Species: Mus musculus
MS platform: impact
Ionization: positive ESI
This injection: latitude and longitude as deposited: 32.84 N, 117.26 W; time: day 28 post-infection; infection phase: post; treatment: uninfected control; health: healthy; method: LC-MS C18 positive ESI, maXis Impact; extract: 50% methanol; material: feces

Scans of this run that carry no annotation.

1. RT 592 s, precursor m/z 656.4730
653.429 ... 100
653.676 ... 81
653.928 ... 72
117.096 ... 66
389.252 ... 54
653.765 ... 53
654.099 ... 49
505.336 ... 48
654.432 ... 48
447.295 ... 48
377.217 ... 46
461.292 ... 45
654.175 ... 43
432.272 ... 42
133.089 ... 36
175.138 ... 34
403.253 ... 33
313.201 ... 31
374.234 ... 31
380.251 ... 31
490.313 ... 30
409.270 ... 30

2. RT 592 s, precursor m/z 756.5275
467.313 ... 100
438.290 ... 90
447.294 ... 74
117.095 ... 73
409.271 ... 71
525.351 ... 68
496.334 ... 65
380.248 ... 58
389.252 ... 55
467.812 ... 52
505.334 ... 49
175.138 ... 47
496.833 ... 43
554.376 ... 41
186.128 ... 38
438.791 ... 36
583.398 ... 36
525.855 ... 35
754.763 ... 34
233.178 ... 32
99.085 ... 32
409.774 ... 32

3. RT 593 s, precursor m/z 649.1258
117.095 ... 100
447.295 ... 80
389.254 ... 72
175.136 ... 67
505.336 ... 59
157.126 ... 57
563.377 ... 50
493.298 ... 47
87.049 ... 44
115.080 ... 42
435.260 ... 42
621.417 ... 40
647.458 ... 38
609.390 ... 38
439.283 ... 36
377.216 ... 33
551.341 ... 30
381.240 ... 30
233.177 ... 29
108.091 ... 28
623.403 ... 27
319.174 ... 27

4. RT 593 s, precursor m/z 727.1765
115.080 ... 100
175.137 ... 94
117.095 ... 93
99.086 ... 92
133.090 ... 83
87.049 ... 81
673.113 ... 69
709.470 ... 59
233.179 ... 58
439.276 ... 55
724.130 ... 55
672.780 ... 54
435.261 ... 53
151.090 ... 47
725.465 ... 47
157.126 ... 45
707.815 ... 45
391.231 ... 45
389.249 ... 44
667.424 ... 44
177.116 ... 43
89.064 ... 43

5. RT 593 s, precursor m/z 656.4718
653.428 ... 100
653.679 ... 86
447.295 ... 82
117.095 ... 79
432.273 ... 72
389.253 ... 70
505.338 ... 70
653.926 ... 67
403.252 ... 65
175.137 ... 64
654.430 ... 61
490.317 ... 51
634.431 ... 49
654.101 ... 48
461.293 ... 47
654.183 ... 45
621.419 ... 45
377.216 ... 44
380.248 ... 44
519.339 ... 43
133.090 ... 43
409.271 ... 42

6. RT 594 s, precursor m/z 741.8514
117.095 ... 100
175.136 ... 81
726.817 ... 65
687.782 ... 55
157.127 ... 54
727.156 ... 49
99.086 ... 46
233.181 ... 44
447.289 ... 41
739.497 ... 38
87.050 ... 38
679.460 ... 37
688.124 ... 37
133.091 ... 36
115.079 ... 36
727.491 ... 34
505.332 ... 33
563.378 ... 31
738.497 ... 31
712.145 ... 30
433.279 ... 30
89.064 ... 29

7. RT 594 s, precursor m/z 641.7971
117.096 ... 100
447.297 ... 89
389.255 ... 78
639.426 ... 66
638.757 ... 65
639.090 ... 63
468.302 ... 55
175.138 ... 52
409.271 ... 50
439.280 ... 49
497.321 ... 45
133.090 ... 44
410.262 ... 44
505.334 ... 43
380.247 ... 42
381.240 ... 40
333.188 ... 38
449.276 ... 37
639.753 ... 35
157.127 ... 31
186.129 ... 31
233.179 ... 31

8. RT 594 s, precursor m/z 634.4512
631.663 ... 100
631.413 ... 76
631.915 ... 68
117.096 ... 44
175.137 ... 36
447.294 ... 33
632.163 ... 31
505.334 ... 30
563.378 ... 29
157.126 ... 27
632.416 ... 25
389.256 ... 24
621.421 ... 22
233.178 ... 22
108.090 ... 20
87.049 ... 20
99.085 ... 18
115.081 ... 18
449.273 ... 18
313.202 ... 17
331.212 ... 15
137.112 ... 15

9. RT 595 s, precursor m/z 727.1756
117.095 ... 100
175.137 ... 86
133.089 ... 86
712.473 ... 68
99.084 ... 65
157.125 ... 59
233.179 ... 58
87.049 ... 58
673.448 ... 51
679.463 ... 50
673.110 ... 50
563.377 ... 49
505.328 ... 49
672.779 ... 43
432.272 ... 43
712.140 ... 42
389.245 ... 42
437.233 ... 40
724.484 ... 38
697.434 ... 37
709.471 ... 37
447.289 ... 36

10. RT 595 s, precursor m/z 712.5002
175.137 ... 100
117.095 ... 84
709.459 ... 71
87.050 ... 55
157.124 ... 54
658.438 ... 53
133.090 ... 52
99.085 ... 48
658.098 ... 47
177.116 ... 42
89.064 ... 41
710.492 ... 39
233.179 ... 37
115.081 ... 37
681.438 ... 35
419.262 ... 34
623.401 ... 34
658.771 ... 33
709.790 ... 32
475.303 ... 32
389.250 ... 31
461.285 ... 31

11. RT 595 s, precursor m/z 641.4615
447.293 ... 100
117.095 ... 95
389.254 ... 77
439.281 ... 64
381.242 ... 61
639.422 ... 60
468.299 ... 60
175.137 ... 55
505.335 ... 54
391.232 ... 52
410.260 ... 51
497.321 ... 47
409.266 ... 43
313.202 ... 42
449.277 ... 39
639.087 ... 37
352.217 ... 36
468.801 ... 36
639.759 ... 36
563.376 ... 34
157.126 ... 34
233.177 ... 34

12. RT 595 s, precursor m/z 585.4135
447.297 ... 100
99.085 ... 70
175.137 ... 69
505.335 ... 64
87.048 ... 62
583.883 ... 62
117.095 ... 56
582.405 ... 56
389.249 ... 55
583.393 ... 50
313.203 ... 43
409.267 ... 42
491.311 ... 41
233.185 ... 40
431.276 ... 39
373.223 ... 38
554.350 ... 38
133.093 ... 36

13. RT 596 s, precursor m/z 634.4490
631.664 ... 100
631.916 ... 85
389.253 ... 71
117.095 ... 69
447.295 ... 67
631.412 ... 55
175.137 ... 49
563.381 ... 46
505.334 ... 44
621.421 ... 43
632.164 ... 39
157.126 ... 38
87.048 ... 33
99.086 ... 33
108.089 ... 32
331.212 ... 30
115.081 ... 28
417.268 ... 28
233.178 ... 28
133.089 ... 27
632.425 ... 25
391.234 ... 24

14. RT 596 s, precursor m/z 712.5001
117.096 ... 100
175.137 ... 88
133.090 ... 71
115.079 ... 65
157.127 ... 60
99.085 ... 47
447.293 ... 46
505.334 ... 46
389.250 ... 45
709.462 ... 42
177.116 ... 40
446.290 ... 39
419.268 ... 38
433.278 ... 36
658.104 ... 35
395.253 ... 35
504.322 ... 34
87.048 ... 34
363.200 ... 32
313.202 ... 30
233.176 ... 30
710.475 ... 29

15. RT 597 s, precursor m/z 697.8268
696.219 ... 100
695.970 ... 58
117.095 ... 41
695.462 ... 38
175.137 ... 36
695.732 ... 26
99.085 ... 23
694.777 ... 20
463.289 ... 19
133.091 ... 19
108.089 ... 18
695.115 ... 17
505.333 ... 17
679.454 ... 17
89.065 ... 15
678.121 ... 15
233.179 ... 15
424.272 ... 14
115.079 ... 14
468.301 ... 14
389.255 ... 13
696.139 ... 13

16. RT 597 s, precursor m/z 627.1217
117.096 ... 100
447.293 ... 98
389.253 ... 80
409.271 ... 70
417.264 ... 68
475.308 ... 64
505.339 ... 62
446.287 ... 60
438.289 ... 60
504.329 ... 54
388.245 ... 53
175.137 ... 53
380.249 ... 52
405.244 ... 52
463.292 ... 47
233.178 ... 42
624.747 ... 42
347.205 ... 40
313.204 ... 40
624.406 ... 39
533.349 ... 39
446.791 ... 39

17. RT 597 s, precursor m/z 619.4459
117.095 ... 100
540.007 ... 86
447.294 ... 74
389.254 ... 69
108.090 ... 64
175.136 ... 63
157.126 ... 52
505.335 ... 48
558.020 ... 47
405.247 ... 46
563.374 ... 41
87.048 ... 40
477.991 ... 36
115.080 ... 36
233.177 ... 36
99.085 ... 33
463.286 ... 33
331.210 ... 31
347.207 ... 29
429.287 ... 28
137.111 ... 28
166.132 ... 28

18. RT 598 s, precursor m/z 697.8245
696.220 ... 100
695.971 ... 83
117.095 ... 44
695.464 ... 41
99.086 ... 37
157.126 ... 32
115.079 ... 29
133.091 ... 24
637.411 ... 21
389.251 ... 20
395.253 ... 20
87.048 ... 19
695.228 ... 19
108.091 ... 18
419.260 ... 18
621.416 ... 18
175.137 ... 18
679.457 ... 18
405.249 ... 18
424.270 ... 17
449.277 ... 17
468.304 ... 17

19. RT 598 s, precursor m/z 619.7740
175.137 ... 100
389.251 ... 100
117.095 ... 97
540.004 ... 88
505.339 ... 82
447.294 ... 76
157.126 ... 75
108.090 ... 71
563.377 ... 70
233.180 ... 52
115.080 ... 51
405.246 ... 49
419.264 ... 46
313.202 ... 44
331.214 ... 43
463.286 ... 43
477.993 ... 41
521.332 ... 41
558.022 ... 37
99.085 ... 36
477.304 ... 35
347.207 ... 34

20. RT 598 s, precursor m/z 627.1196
117.095 ... 100
447.296 ... 99
389.254 ... 98
446.288 ... 78
175.137 ... 76
417.270 ... 75
388.246 ... 60
505.335 ... 54
380.249 ... 51
475.309 ... 49
405.250 ... 47
438.286 ... 46
504.327 ... 46
563.377 ... 43
347.206 ... 42
409.270 ... 42
313.200 ... 40
233.179 ... 38
624.741 ... 37
133.090 ... 36
533.349 ... 36
475.811 ... 34

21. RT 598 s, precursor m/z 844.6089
842.583 ... 100
842.247 ... 84
790.527 ... 79
842.912 ... 67
790.193 ... 66
790.865 ... 63
841.917 ... 51
679.461 ... 44
621.420 ... 39
737.499 ... 37
447.295 ... 37
563.376 ... 36
841.588 ... 32
389.252 ... 31
791.195 ... 29
505.335 ... 28
175.136 ... 23
117.094 ... 22
186.127 ... 22
233.179 ... 20
157.108 ... 20
99.085 ... 19

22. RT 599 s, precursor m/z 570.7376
283.286 ... 100
282.282 ... 98
447.290 ... 84
117.095 ... 83
389.252 ... 73
505.337 ... 67
311.311 ... 59
300.294 ... 54
313.202 ... 52
331.209 ... 47
438.291 ... 45
563.379 ... 45
284.289 ... 43
467.314 ... 41
175.135 ... 40
496.333 ... 38
99.086 ... 38
312.326 ... 38
371.238 ... 37
108.097 ... 35
409.271 ... 34
568.722 ... 33

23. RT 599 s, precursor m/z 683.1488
117.095 ... 100
679.451 ... 96
679.693 ... 74
175.137 ... 63
157.126 ... 62
505.335 ... 53
87.049 ... 49
108.091 ... 49
233.177 ... 48
133.089 ... 44
389.251 ... 41
99.086 ... 40
563.375 ... 40
115.079 ... 39
679.944 ... 37
663.450 ... 37
447.290 ... 36
680.460 ... 36
463.289 ... 32
405.247 ... 32
419.266 ... 32
535.353 ... 31

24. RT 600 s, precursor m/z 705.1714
683.128 ... 100
682.794 ... 89
505.327 ... 80
117.095 ... 77
389.249 ... 66
447.288 ... 65
175.137 ... 56
683.464 ... 56
476.297 ... 53
621.416 ... 50
702.796 ... 49
563.370 ... 42
133.090 ... 42
702.125 ... 40
418.256 ... 39
679.456 ... 39
703.127 ... 38
702.462 ... 37
534.335 ... 34
407.228 ... 33
683.805 ... 33
144.081 ... 32

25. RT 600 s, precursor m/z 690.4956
117.095 ... 100
175.136 ... 70
688.119 ... 69
687.455 ... 67
634.093 ... 64
687.786 ... 64
447.292 ... 60
634.433 ... 46
115.079 ... 46
505.335 ... 45
512.326 ... 45
688.458 ... 44
483.306 ... 41
454.284 ... 39
425.267 ... 38
432.274 ... 38
389.254 ... 35
409.269 ... 35
621.422 ... 35
133.090 ... 35
363.199 ... 34
396.245 ... 33

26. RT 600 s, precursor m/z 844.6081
842.248 ... 100
842.579 ... 97
790.531 ... 82
842.912 ... 65
790.863 ... 65
841.919 ... 61
790.193 ... 61
841.585 ... 51
791.198 ... 36
447.296 ... 33
505.335 ... 31
679.463 ... 30
175.136 ... 28
621.420 ... 28
563.379 ... 24
389.253 ... 22
117.095 ... 21
737.507 ... 19
99.086 ... 17
785.187 ... 16
157.124 ... 15
331.212 ... 15

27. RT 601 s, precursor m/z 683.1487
117.095 ... 100
447.292 ... 70
679.456 ... 66
505.335 ... 64
175.137 ... 63
115.080 ... 55
389.251 ... 54
87.048 ... 53
621.418 ... 46
157.126 ... 45
89.065 ... 42
563.375 ... 40
680.452 ... 39
331.210 ... 37
679.690 ... 34
233.178 ... 34
461.296 ... 33
99.085 ... 32
108.090 ... 32
133.090 ... 31
479.283 ... 31
549.363 ... 31

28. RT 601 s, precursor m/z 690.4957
117.095 ... 100
425.265 ... 89
447.292 ... 81
175.137 ... 70
483.306 ... 59
512.327 ... 58
668.450 ... 57
454.284 ... 53
668.114 ... 53
687.450 ... 50
409.269 ... 50
688.122 ... 49
389.254 ... 49
157.125 ... 49
396.244 ... 49
133.090 ... 48
363.200 ... 45
634.430 ... 44
505.339 ... 42
467.308 ... 39
687.786 ... 39
563.377 ... 38

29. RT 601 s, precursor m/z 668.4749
117.095 ... 100
175.137 ... 79
108.090 ... 58
665.435 ... 57
505.334 ... 56
447.295 ... 53
233.177 ... 46
157.125 ... 44
115.080 ... 42
389.250 ... 40
99.084 ... 40
665.956 ... 37
419.263 ... 36
666.450 ... 35
429.282 ... 35
405.250 ... 35
133.090 ... 34
563.377 ... 34
166.132 ... 34
87.048 ... 34
666.206 ... 33
493.302 ... 32

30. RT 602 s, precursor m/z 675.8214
674.205 ... 100
673.953 ... 89
117.096 ... 37
673.108 ... 36
175.136 ... 36
432.273 ... 31
673.450 ... 30
672.770 ... 30
673.779 ... 30
389.254 ... 27
461.291 ... 26
374.229 ... 24
447.293 ... 23
403.253 ... 21
505.335 ... 21
674.119 ... 21
490.312 ... 19
519.334 ... 18
621.419 ... 18
435.258 ... 17
115.079 ... 17
548.354 ... 17

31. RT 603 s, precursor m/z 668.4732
117.096 ... 100
175.137 ... 80
505.334 ... 68
99.085 ... 61
447.291 ... 55
115.080 ... 53
157.125 ... 48
621.417 ... 47
551.339 ... 46
87.047 ... 43
377.216 ... 41
108.091 ... 41
665.445 ... 39
137.112 ... 39
493.297 ... 38
233.180 ... 38
563.379 ... 36
419.263 ... 35
435.260 ... 34
389.251 ... 32
133.090 ... 32
391.231 ... 30

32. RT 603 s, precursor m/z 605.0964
447.295 ... 100
117.096 ... 98
389.253 ... 72
505.339 ... 62
603.411 ... 49
157.127 ... 48
108.091 ... 48
563.376 ... 47
87.048 ... 44
115.080 ... 41
433.280 ... 40
99.085 ... 38
233.175 ... 36
175.137 ... 34
375.236 ... 32
549.365 ... 30
487.324 ... 28
491.315 ... 28
361.222 ... 28
331.213 ... 25
593.386 ... 23
255.161 ... 22

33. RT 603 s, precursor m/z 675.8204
674.205 ... 100
673.957 ... 76
117.095 ... 42
447.295 ... 41
175.136 ... 40
389.252 ... 39
432.271 ... 37
403.251 ... 31
133.090 ... 29
673.450 ... 28
505.335 ... 28
461.289 ... 28
409.270 ... 27
380.250 ... 26
490.314 ... 26
672.778 ... 25
519.338 ... 25
563.376 ... 24
438.292 ... 23
157.126 ... 23
151.089 ... 22
673.116 ... 21

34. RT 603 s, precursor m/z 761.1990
496.330 ... 100
438.288 ... 95
467.312 ... 84
409.271 ... 81
496.835 ... 63
447.293 ... 63
117.095 ... 61
389.250 ... 60
175.136 ... 58
438.792 ... 54
621.417 ... 51
380.247 ... 48
409.769 ... 48
467.814 ... 48
525.858 ... 47
525.352 ... 47
563.376 ... 46
505.334 ... 42
554.375 ... 42
679.463 ... 41
737.495 ... 41
157.126 ... 40

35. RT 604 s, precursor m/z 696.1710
692.793 ... 100
693.127 ... 76
692.458 ... 65
693.462 ... 33
117.095 ... 13
505.335 ... 12
447.293 ... 12
563.373 ... 10
621.420 ... 9
693.795 ... 8
692.124 ... 8
389.251 ... 8
425.265 ... 7
679.461 ... 7
233.176 ... 7
175.136 ... 7
396.245 ... 7
409.267 ... 6
133.089 ... 6
454.281 ... 5
438.290 ... 5

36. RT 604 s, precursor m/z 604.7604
447.295 ... 100
117.096 ... 91
389.252 ... 60
175.137 ... 55
505.335 ... 54
563.377 ... 52
157.125 ... 47
549.360 ... 41
375.240 ... 39
115.079 ... 38
108.089 ... 36
99.084 ... 33
87.048 ... 32
433.282 ... 30

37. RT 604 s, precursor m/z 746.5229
117.096 ... 100
743.757 ... 83
175.137 ... 82
743.509 ... 78
744.001 ... 74
115.081 ... 63
99.085 ... 62
133.090 ... 58
731.832 ... 53
157.126 ... 51
233.177 ... 50
744.255 ... 47
505.333 ... 46
87.049 ... 45
108.089 ... 45
743.013 ... 43
137.109 ... 43
432.269 ... 42
697.808 ... 42
692.129 ... 39
621.425 ... 37
697.467 ... 36

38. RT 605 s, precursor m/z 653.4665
117.095 ... 100
108.090 ... 73
447.297 ... 53
175.138 ... 50
115.081 ... 48
157.125 ... 48
389.252 ... 46
87.049 ... 44
505.334 ... 42
99.086 ... 38
563.380 ... 33
166.131 ... 31
449.273 ... 29
621.419 ... 27
463.290 ... 26
133.089 ... 26
391.231 ... 25
233.177 ... 25
475.308 ... 24
405.246 ... 24
417.260 ... 23
331.212 ... 23

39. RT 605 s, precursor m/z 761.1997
438.290 ... 100
117.095 ... 97
467.311 ... 94
496.834 ... 82
496.331 ... 82
447.297 ... 80
409.269 ... 76
525.854 ... 72
409.773 ... 67
554.877 ... 62
438.793 ... 61
505.337 ... 60
525.353 ... 60
679.461 ... 60
737.506 ... 58
467.812 ... 56
563.378 ... 54
380.246 ... 54
621.416 ... 51
389.254 ... 50
115.080 ... 49
175.137 ... 45

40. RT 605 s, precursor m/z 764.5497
761.177 ... 100
761.512 ... 83
760.843 ... 58
761.846 ... 39
762.180 ... 16
762.518 ... 7
746.168 ... 5
746.503 ... 5

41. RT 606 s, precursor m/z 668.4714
447.294 ... 100
117.096 ... 83
621.417 ... 74
389.254 ... 72
505.337 ... 72
175.137 ... 68
563.379 ... 67
115.080 ... 56
497.324 ... 50
439.282 ... 45
381.242 ... 44
380.248 ... 44
468.304 ... 44
87.049 ... 42
99.085 ... 40
410.263 ... 39
438.289 ... 38
313.201 ... 38
233.178 ... 38
108.090 ... 35
507.315 ... 35

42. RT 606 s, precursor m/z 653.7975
447.294 ... 100
117.095 ... 84
175.137 ... 83
505.337 ... 65
389.255 ... 63
115.079 ... 58
108.090 ... 57
157.127 ... 54
652.191 ... 49
563.380 ... 48
233.179 ... 48
621.422 ... 44
507.319 ... 41
449.278 ... 39
433.279 ... 38
651.945 ... 38
438.290 ... 36
87.050 ... 36
313.200 ... 35
391.234 ... 35
99.085 ... 34
504.329 ... 33

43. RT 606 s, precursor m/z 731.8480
117.096 ... 100
99.085 ... 90
677.789 ... 65
233.181 ... 65
133.090 ... 64
115.080 ... 58
446.286 ... 56
695.456 ... 56
157.127 ... 54
410.262 ... 53
175.137 ... 52
677.452 ... 52
682.793 ... 51
463.295 ... 48
177.115 ... 48
468.802 ... 47
683.134 ... 46
87.048 ... 46
417.263 ... 45
654.114 ... 44
519.340 ... 43
497.325 ... 43

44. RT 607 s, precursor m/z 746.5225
117.095 ... 100
175.136 ... 73
99.086 ... 56
743.505 ... 52
743.748 ... 52
115.079 ... 46
233.179 ... 46
87.049 ... 43
621.414 ... 43
389.250 ... 42
157.125 ... 41
731.817 ... 39
563.378 ... 39
731.494 ... 38
505.334 ... 38
133.090 ... 35
447.291 ... 34
679.466 ... 33
737.499 ... 31
177.118 ... 30
743.997 ... 26
668.452 ... 25

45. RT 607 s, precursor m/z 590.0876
587.550 ... 100
117.096 ... 60
588.551 ... 52
389.251 ... 50
505.338 ... 48
563.374 ... 46
447.293 ... 45
331.215 ... 36
233.178 ... 31
175.136 ... 31
115.080 ... 30
87.049 ... 29
157.128 ... 28
409.265 ... 28
587.400 ... 26
108.088 ... 26
506.341 ... 24
380.250 ... 23
503.326 ... 23
99.085 ... 23
588.408 ... 22
313.202 ... 21

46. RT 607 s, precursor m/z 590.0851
587.551 ... 100
389.254 ... 70
505.336 ... 64
447.292 ... 59
563.377 ... 56
108.090 ... 46
87.050 ... 43
117.095 ... 42
175.137 ... 34
588.553 ... 32
331.214 ... 29
99.085 ... 27
409.770 ... 27
186.128 ... 24
157.127 ... 24
313.202 ... 24
409.269 ... 23
467.306 ... 23
588.405 ... 23

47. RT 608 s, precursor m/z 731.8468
117.096 ... 100
175.137 ... 80
133.089 ... 62
157.127 ... 56
447.289 ... 53
677.781 ... 52
716.821 ... 52
621.413 ... 51
505.329 ... 49
87.048 ... 46
679.462 ... 46
677.451 ... 41
115.080 ... 41
233.177 ... 41
728.499 ... 41
477.303 ... 40
693.958 ... 40
717.146 ... 39
467.308 ... 39
99.086 ... 38
519.840 ... 38
709.475 ... 37

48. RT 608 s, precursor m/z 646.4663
117.095 ... 100
447.296 ... 92
389.255 ... 85
446.290 ... 79
175.136 ... 75
475.309 ... 73
505.337 ... 72
417.268 ... 67
438.290 ... 63
405.247 ... 63
388.245 ... 61
504.327 ... 57
133.090 ... 56
467.310 ... 55
380.248 ... 54
409.271 ... 52
463.290 ... 50
446.793 ... 46
359.225 ... 46
621.421 ... 44
313.202 ... 43
563.375 ... 42

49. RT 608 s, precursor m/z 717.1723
175.137 ... 100
117.095 ... 100
157.127 ... 84
99.085 ... 72
715.471 ... 70
115.079 ... 61
133.090 ... 55
439.279 ... 52
713.477 ... 49
233.178 ... 47
410.258 ... 44
526.842 ... 44
391.233 ... 43
447.298 ... 43
563.377 ... 43
475.305 ... 41
108.090 ... 41
668.442 ... 41
535.345 ... 39
389.252 ... 38
662.771 ... 38
463.287 ... 38

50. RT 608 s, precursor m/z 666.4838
663.445 ... 100
663.109 ... 84
663.777 ... 35
662.774 ... 24
663.198 ... 18
663.702 ... 13
664.109 ... 13
662.950 ... 12
447.294 ... 8
664.443 ... 8
663.954 ... 8
389.253 ... 7
505.333 ... 7
563.380 ... 7
117.095 ... 6
621.420 ... 5
175.138 ... 5
664.200 ... 4

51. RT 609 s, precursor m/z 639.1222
447.295 ... 100
505.336 ... 95
175.137 ... 90
389.251 ... 90
117.095 ... 89
563.377 ... 82
157.125 ... 74
621.418 ... 67
99.084 ... 66
635.665 ... 66
87.049 ... 63
108.090 ... 58
593.385 ... 54
115.080 ... 52
637.429 ... 52
419.265 ... 50
233.179 ... 50
347.204 ... 46
453.293 ... 42
371.241 ... 40
186.127 ... 40
635.922 ... 38

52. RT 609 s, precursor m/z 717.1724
117.096 ... 100
175.135 ... 81
133.090 ... 71
157.125 ... 52
115.080 ... 45
389.249 ... 44
715.474 ... 41
99.085 ... 40
89.064 ... 38
679.462 ... 38
621.414 ... 37
419.268 ... 37
233.180 ... 35
177.118 ... 35
505.341 ... 34
563.376 ... 33
410.255 ... 31
668.117 ... 31
507.316 ... 31
697.465 ... 30
709.474 ... 30
681.444 ... 30

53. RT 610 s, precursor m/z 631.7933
117.096 ... 100
447.294 ... 84
424.274 ... 75
482.315 ... 72
389.253 ... 67
453.296 ... 66
366.233 ... 65
628.748 ... 64
419.265 ... 63
409.270 ... 57
477.307 ... 57
505.338 ... 53
629.423 ... 49
395.252 ... 48
629.082 ... 47
175.138 ... 47
361.221 ... 47
467.314 ... 46
380.246 ... 45
511.338 ... 40
482.820 ... 40
424.774 ... 39

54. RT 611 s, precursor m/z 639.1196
447.295 ... 100
389.253 ... 82
505.335 ... 77
117.095 ... 71
175.137 ... 58
563.377 ... 56
621.418 ... 55
108.091 ... 51
99.085 ... 46
635.667 ... 45
115.079 ... 43
331.211 ... 43
419.266 ... 41
424.275 ... 40
233.178 ... 38
361.223 ... 37
482.313 ... 37
453.293 ... 34
380.249 ... 34
371.244 ... 34
477.308 ... 33
87.049 ... 32

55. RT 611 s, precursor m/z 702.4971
117.095 ... 100
175.137 ... 73
133.091 ... 56
115.079 ... 55
700.467 ... 55
505.335 ... 54
699.719 ... 52
699.477 ... 50
389.250 ... 48
698.992 ... 46
99.086 ... 46
477.304 ... 46
87.049 ... 45
699.972 ... 43
700.947 ... 42
157.126 ... 41
453.296 ... 41
233.179 ... 39
419.267 ... 39
563.374 ... 39
482.312 ... 39
700.221 ... 38

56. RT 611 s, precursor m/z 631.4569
447.296 ... 100
117.095 ... 91
419.263 ... 87
389.254 ... 84
395.254 ... 78
453.295 ... 78
424.275 ... 67
482.317 ... 65
438.295 ... 62
511.338 ... 61
505.336 ... 60
366.232 ... 59
361.222 ... 58
409.273 ... 55
380.252 ... 54
175.138 ... 46
467.314 ... 45
477.307 ... 44
629.083 ... 42
496.332 ... 41
395.758 ... 41
453.799 ... 40

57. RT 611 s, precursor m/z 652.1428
648.768 ... 100
649.101 ... 93
649.429 ... 43
648.435 ... 43
447.292 ... 29
505.337 ... 25
621.419 ... 24
117.095 ... 23
389.253 ... 22
563.385 ... 20
313.204 ... 18
649.674 ... 16
233.177 ... 15
438.289 ... 14
99.085 ... 14
186.129 ... 13
579.374 ... 13
649.931 ... 12
409.261 ... 11
405.249 ... 11
446.285 ... 11
649.771 ... 11

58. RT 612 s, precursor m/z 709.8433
653.442 ... 100
653.779 ... 80
707.469 ... 70
654.111 ... 68
687.804 ... 60
117.095 ... 58
512.330 ... 50
454.285 ... 47
175.135 ... 46
447.295 ... 45
438.290 ... 43
157.125 ... 40
115.080 ... 39
389.253 ... 37
491.321 ... 36
707.805 ... 36
541.351 ... 34
707.137 ... 34
505.331 ... 33
483.307 ... 33
87.049 ... 32
233.178 ... 31

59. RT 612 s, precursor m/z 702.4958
117.094 ... 100
175.137 ... 67
389.254 ... 54
563.375 ... 50
447.295 ... 50
699.724 ... 46
133.091 ... 44
157.126 ... 44
679.464 ... 44
505.338 ... 42
621.416 ... 41
699.471 ... 41
699.970 ... 37
99.085 ... 35
233.177 ... 34
698.990 ... 34
438.283 ... 32
432.276 ... 32
461.293 ... 31
700.466 ... 31
467.309 ... 29
115.080 ... 29

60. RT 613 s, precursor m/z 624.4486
622.030 ... 100
621.416 ... 9
117.095 ... 8
540.006 ... 8
108.091 ... 8
505.338 ... 6
447.295 ... 6
175.136 ... 6
87.049 ... 5
157.127 ... 5
233.177 ... 5
115.080 ... 5
389.253 ... 5
563.380 ... 4
